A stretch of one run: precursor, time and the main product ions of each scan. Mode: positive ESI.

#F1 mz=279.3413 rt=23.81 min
149.0989[34]; 201.1541[13]; 205.1155[16]; 218.2734[2]; 219.1104[100]

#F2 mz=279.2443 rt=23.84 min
149.1206[84]; 191.1167[3]; 201.1040[19]; 204.8715[16]; 205.1714[25]; 218.8097[3]; 219.1516[100]; 221.0539[2]; 222.2544[5]; 223.1250[7]; 260.2418[2]; 260.9607[4]; 261.3061[4]

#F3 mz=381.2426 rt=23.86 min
125.1685[5]; 145.1566[17]; 152.1793[5]; 159.0858[5]; 161.1302[7]; 163.1592[16]; 166.1171[6]; 169.1859[11]; 171.2103[17]; 173.1479[6]; 175.1720[5]; 179.2007[19]; 181.1446[24]; 187.2201[14]; 191.2316[7]; 195.2422[3]; 197.2118[38]; 199.1676[9]; 201.1418[9]; 205.1603[29]; 215.1580[63]; 221.0858[5]; 225.1488[39]; 229.2449[8]; 233.1376[13]; 243.1894[100]; 245.2114[4]; 247.1617[11]; 261.1533[71]; 261.3111[14]; 275.1658[31]; 293.2243[16]; 331.1013[4]; 345.1136[10]; 353.3987[6]; 363.2376[8]

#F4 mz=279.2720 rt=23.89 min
149.1266[42]; 201.1068[26]; 205.1212[27]; 219.1519[100]; 223.2294[4]; 256.1131[3]; 257.9921[5]

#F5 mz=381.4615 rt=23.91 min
133.1503[6]; 137.1459[3]; 145.0586[3]; 147.1769[5]; 155.1169[3]; 156.1881[3]; 161.1792[4]; 163.1136[3]; 171.2158[7]; 173.1718[7]; 179.2108[4]; 181.1499[11]; 183.1937[4]; 187.1016[9]; 189.1481[3]; 195.1373[4]; 197.1650[35]; 199.1664[18]; 201.1801[16]; 205.2186[5]; 207.2421[2]; 215.2217[59]; 221.1139[7]; 225.1682[28]; 231.1289[4]; 233.1914[9]; 243.1544[100]; 247.2950[14]; 261.1786[69]; 275.2518[29]; 279.0878[5]; 293.2047[13]; 334.8809[5]; 335.8750[7]; 346.2567[2]; 353.9294[3]

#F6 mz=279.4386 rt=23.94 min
149.1232[44]; 179.1482[3]; 193.9920[2]; 197.1483[3]; 201.1165[18]; 204.8731[4]; 205.1622[25]; 219.1139[100]; 233.1379[3]; 243.0860[2]; 261.2070[4]

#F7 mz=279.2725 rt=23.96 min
149.1058[42]; 166.8044[5]; 167.1515[2]; 201.1369[18]; 205.1439[20]; 219.1370[100]; 223.1603[4]; 237.9707[3]; 238.9920[5]; 261.1589[3]

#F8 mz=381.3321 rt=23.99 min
153.1172[9]; 154.1481[4]; 155.1167[4]; 157.1791[6]; 159.1799[6]; 161.1107[16]; 163.1393[12]; 171.1993[16]; 175.1111[11]; 179.1677[28]; 181.1986[40]; 187.1797[20]; 195.1599[12]; 197.2299[58]; 199.1575[24]; 201.2071[25]; 203.1433[7]; 205.1375[11]; 215.1854[93]; 217.0793[7]; 219.1827[8]; 221.1178[7]; 225.1497[28]; 229.1401[8]; 233.1658[12]; 243.1597[92]; 247.1497[15]; 257.1298[6]; 261.1875[100]; 261.8979[4]; 265.2732[5]; 275.2213[26]; 279.1312[6]; 281.3043[4]; 293.2316[29]; 363.4188[17]

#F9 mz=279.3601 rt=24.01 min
149.1287[83]; 166.1799[2]; 173.1795[8]; 177.1793[2]; 201.1228[21]; 205.0740[47]; 205.2413[12]; 215.1480[6]; 219.1222[100]; 223.1483[4]; 233.0235[6]; 261.2421[11]

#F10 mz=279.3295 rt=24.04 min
149.1108[40]; 201.0417[8]; 204.8200[2]; 205.1329[18]; 215.1902[16]; 219.1530[100]; 242.0855[3]; 243.1780[10]; 261.0858[6]

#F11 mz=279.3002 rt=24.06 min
143.1170[3]; 149.1248[45]; 167.1118[8]; 175.1480[2]; 180.9919[2]; 191.2107[3]; 201.1490[14]; 205.1678[24]; 219.1379[100]; 220.2108[4]; 233.1480[4]; 238.2107[3]; 242.2014[8]; 261.2107[2]

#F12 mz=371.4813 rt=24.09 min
147.1857[100]; 228.2102[3]; 240.9008[3]; 241.2716[35]; 259.2808[53]; 265.0546[6]; 267.3045[5]; 269.0544[2]; 285.1164[3]; 324.9607[5]; 340.9923[2]; 347.8359[4]; 353.3044[3]; 354.3177[14]; 355.1583[19]; 365.7105[7]

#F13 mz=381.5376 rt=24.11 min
147.1363[5]; 149.0706[7]; 157.1488[5]; 161.1327[8]; 163.1324[10]; 165.2122[6]; 166.1595[6]; 169.1429[15]; 171.2179[12]; 173.1650[8]; 179.1058[5]; 181.1687[24]; 183.1395[6]; 184.0860[5]; 193.1332[6]; 197.1962[32]; 199.1590[17]; 201.1168[20]; 203.2026[6]; 215.1904[77]; 216.1756[7]; 217.1098[4]; 219.1570[10]; 221.1625[9]; 225.1311[17]; 229.2116[15]; 243.1695[100]; 247.1910[9]; 253.0545[5]; 261.1943[77]; 275.1946[43]; 279.2958[11]; 293.3089[8]; 317.3356[4]; 358.8980[5]; 363.1482[4]

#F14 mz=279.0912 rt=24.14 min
127.1481[2]; 149.1306[81]; 173.1225[4]; 181.1796[4]; 191.1818[8]; 197.1792[4]; 201.1379[36]; 205.1348[28]; 209.9294[2]; 219.1233[100]; 233.2731[4]; 261.2108[4]

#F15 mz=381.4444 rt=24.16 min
145.1720[4]; 149.1842[12]; 159.1608[12]; 161.1479[10]; 169.2001[5]; 175.1883[8]; 179.0856[6]; 181.1756[18]; 183.1233[5]; 184.2381[5]; 187.1106[6]; 189.1570[5]; 193.1226[4]; 197.1385[37]; 199.1580[12]; 200.1639[3]; 201.1940[14]; 203.1703[7]; 205.1520[14]; 215.2004[38]; 216.0858[4]; 217.1195[4]; 219.0896[4]; 225.2311[16]; 229.2578[4]; 233.2474[5]; 243.1720[100]; 247.2043[15]; 257.1426[9]; 261.1968[59]; 275.1978[31]; 279.2123[20]; 293.2318[7]; 336.3065[6]; 343.2733[4]; 363.1836[4]

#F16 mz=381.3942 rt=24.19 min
125.1032[3]; 141.1492[4]; 143.0913[3]; 149.1771[5]; 154.1774[5]; 157.1374[11]; 159.1615[10]; 163.1661[5]; 169.2216[18]; 171.2237[12]; 173.1990[13]; 179.1185[4]; 181.1995[21]; 183.2202[4]; 187.1786[13]; 189.2436[3]; 197.1892[30]; 199.1670[24]; 201.1369[15]; 205.1110[7]; 207.0245[3]; 213.1795[3]; 215.2110[41]; 217.2487[4]; 219.1937[7]; 225.1187[37]; 231.2939[5]; 243.1998[100]; 247.1842[10]; 261.1595[58]; 275.2030[41]; 279.1820[22]; 293.2625[14]; 331.2015[7]; 335.1796[3]; 363.2579[11]

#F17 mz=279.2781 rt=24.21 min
149.1195[65]; 167.1792[3]; 197.1486[3]; 201.1912[9]; 205.1996[12]; 215.0455[5]; 219.1364[100]; 261.2406[5]

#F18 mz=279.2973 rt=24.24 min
149.0896[42]; 173.0856[2]; 201.1027[13]; 205.1589[19]; 219.1106[100]; 242.0543[4]; 261.2106[3]

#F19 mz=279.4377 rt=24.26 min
149.1314[48]; 201.1177[13]; 204.8718[6]; 205.1410[20]; 215.2011[7]; 217.1793[7]; 219.1421[100]; 223.1484[7]; 231.2104[3]; 232.9920[3]; 237.9295[2]; 238.1516[6]; 261.1918[4]

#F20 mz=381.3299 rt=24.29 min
145.1727[6]; 154.1656[5]; 157.1870[8]; 161.1927[9]; 163.1713[5]; 165.2010[11]; 166.1068[4]; 167.2003[6]; 169.1200[23]; 179.1773[6]; 181.1308[24]; 184.1675[7]; 187.1851[21]; 197.1608[27]; 199.1799[13]; 201.1832[24]; 205.2000[3]; 215.1746[57]; 217.0980[7]; 219.2125[4]; 221.1180[9]; 225.1988[18]; 229.1239[11]; 233.2528[11]; 243.1486[100]; 247.1021[4]; 257.1562[5]; 261.1559[56]; 262.9296[5]; 275.1485[29]; 279.1873[7]; 293.1758[15]; 313.8983[7]; 331.2436[4]; 363.2166[6]; 364.4296[8]

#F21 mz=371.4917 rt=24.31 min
129.1706[100]; 147.1482[77]; 241.2418[23]; 247.8043[2]; 252.8067[2]; 259.2454[33]; 265.1967[4]; 311.2422[4]; 354.2788[2]; 355.1049[8]

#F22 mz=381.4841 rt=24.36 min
119.0838[3]; 134.8982[4]; 143.1169[3]; 145.0232[6]; 155.0999[5]; 161.1584[7]; 169.1362[10]; 171.2063[14]; 179.1706[12]; 181.2160[28]; 187.1723[9]; 191.1204[3]; 193.2300[17]; 195.2056[5]; 197.1426[56]; 198.2106[4]; 199.1548[17]; 201.1707[32]; 203.1982[6]; 215.2025[61]; 221.1418[4]; 225.1651[31]; 233.1950[11]; 243.1483[100]; 247.2108[4]; 257.1106[8]; 261.1259[79]; 262.0232[3]; 275.2052[51]; 279.1902[14]; 293.2183[12]; 303.0884[5]; 323.2109[3]; 349.2659[5]; 362.9300[3]; 363.3671[5]

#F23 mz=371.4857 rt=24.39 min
129.1486[100]; 241.2792[16]; 246.1802[4]; 259.2488[43]; 324.8671[2]; 342.9611[2]; 343.9138[4]; 355.1637[14]

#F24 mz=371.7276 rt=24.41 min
129.1610[100]; 147.1651[46]; 199.2111[3]; 232.9605[4]; 240.9489[5]; 241.2424[21]; 258.8550[3]; 259.2401[51]; 265.2733[5]; 283.1794[2]; 293.3362[4]; 302.8651[2]; 355.0791[3]

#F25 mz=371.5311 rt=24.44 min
129.1590[100]; 147.1732[41]; 205.1172[3]; 223.2129[4]; 240.7840[3]; 241.1440[11]; 259.2626[30]; 297.2730[4]; 335.2421[3]; 344.0232[5]; 355.1425[9]

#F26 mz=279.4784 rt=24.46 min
149.1266[39]; 201.0730[5]; 205.1070[17]; 219.1291[100]; 220.1483[3]; 237.1795[4]; 247.2632[4]

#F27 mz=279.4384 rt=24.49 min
149.0925[48]; 173.0789[4]; 189.1795[2]; 201.1291[10]; 205.0942[21]; 219.1440[100]; 223.2732[3]; 233.1794[3]; 243.1566[3]; 261.0962[2]

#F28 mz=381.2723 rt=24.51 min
119.1497[3]; 133.1668[3]; 143.1541[5]; 161.2035[6]; 163.1655[8]; 169.1903[11]; 171.1952[14]; 173.2196[8]; 179.1487[4]; 181.1557[11]; 184.1855[5]; 187.1759[12]; 197.1763[47]; 199.1778[15]; 200.1481[4]; 201.1564[6]; 205.2093[4]; 207.0925[4]; 215.2130[41]; 217.1498[5]; 221.0237[3]; 225.1648[37]; 229.2655[6]; 233.1387[4]; 243.1796[100]; 247.2598[9]; 257.1416[8]; 261.1852[49]; 275.1887[21]; 279.1217[3]; 293.2169[18]; 312.9048[7]; 313.1906[3]; 345.1866[5]; 346.3090[5]; 363.2840[4]

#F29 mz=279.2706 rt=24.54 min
149.1432[39]; 167.1059[3]; 201.1137[15]; 205.1372[19]; 219.0797[100]; 233.2733[3]; 251.0340[4]; 261.2958[7]

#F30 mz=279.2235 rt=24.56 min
148.0856[6]; 149.1125[73]; 159.0855[3]; 169.1164[2]; 179.1790[4]; 187.2419[4]; 190.1171[3]; 195.0230[5]; 199.1168[2]; 201.1212[28]; 203.9605[4]; 205.0914[52]; 219.1210[100]; 223.1637[9]; 261.2735[2]; 263.2106[8]

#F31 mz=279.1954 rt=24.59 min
149.1133[60]; 166.1794[2]; 177.1170[2]; 201.1039[21]; 204.7954[6]; 205.1762[27]; 207.0543[3]; 219.0972[100]; 223.1796[3]; 233.1481[4]; 237.2077[3]; 240.3045[5]; 247.0233[3]; 250.8694[8]; 260.1171[7]; 261.3044[3]

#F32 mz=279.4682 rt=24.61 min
149.0990[36]; 163.0857[3]; 175.1796[3]; 197.0857[3]; 201.1292[21]; 204.8598[2]; 205.1505[10]; 219.1141[100]; 223.0541[2]; 243.0857[2]; 261.2020[3]

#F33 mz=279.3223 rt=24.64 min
149.1661[48]; 167.0855[3]; 201.1312[12]; 205.1192[19]; 219.1280[100]; 261.2090[2]

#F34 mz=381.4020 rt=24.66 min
135.1504[5]; 149.1103[4]; 153.1287[4]; 157.2001[3]; 161.0923[7]; 163.1337[10]; 169.1738[6]; 171.1990[6]; 173.1798[12]; 175.2088[4]; 179.2127[7]; 181.2004[34]; 182.0663[4]; 187.1784[24]; 191.1720[4]; 197.1800[46]; 199.1911[12]; 201.1462[23]; 205.2298[7]; 213.2733[3]; 215.1904[70]; 217.1057[5]; 219.1542[3]; 221.1170[3]; 225.1666[46]; 229.1168[5]; 233.1659[6]; 243.1709[100]; 261.1801[69]; 275.2001[23]; 279.1816[9]; 293.2138[20]; 303.3356[4]; 345.2112[4]; 362.0241[3]; 363.2180[3]

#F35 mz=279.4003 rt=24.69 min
149.1352[40]; 183.1171[3]; 201.1467[4]; 205.1236[31]; 219.1253[100]; 220.9295[3]; 223.2531[6]; 233.0543[2]; 243.2938[7]; 259.2105[3]; 261.2480[7]

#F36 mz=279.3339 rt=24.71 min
149.1126[57]; 176.1797[4]; 201.1152[21]; 204.8681[7]; 205.2057[14]; 215.1471[2]; 219.1302[100]; 251.2097[5]; 253.0690[3]; 261.1221[3]

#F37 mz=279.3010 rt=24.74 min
149.1145[32]; 167.0232[2]; 201.0975[18]; 205.1566[28]; 219.1155[100]; 221.1174[2]; 223.1819[2]; 233.2512[5]; 257.8043[2]; 261.3173[8]; 277.0856[4]

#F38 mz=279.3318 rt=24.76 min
125.1480[3]; 149.1046[49]; 201.0918[4]; 205.1300[36]; 219.1063[100]; 220.1796[3]; 243.2415[3]; 260.3042[3]; 261.1794[3]; 263.1798[2]

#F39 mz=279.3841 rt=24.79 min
148.1796[2]; 149.1329[35]; 187.0858[3]; 194.0543[2]; 199.0853[2]; 201.1364[13]; 205.0887[15]; 205.2486[3]; 215.1167[3]; 219.1182[100]

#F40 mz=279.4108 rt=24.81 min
149.0883[52]; 193.9920[2]; 201.1088[24]; 204.0859[4]; 205.1218[41]; 219.1359[100]; 233.1795[7]; 237.2107[6]; 243.1170[8]; 261.1783[16]

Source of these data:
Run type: blank
Method: positive mode, ion trap
Dataset: C.lacinia e T. diversifolia
Repository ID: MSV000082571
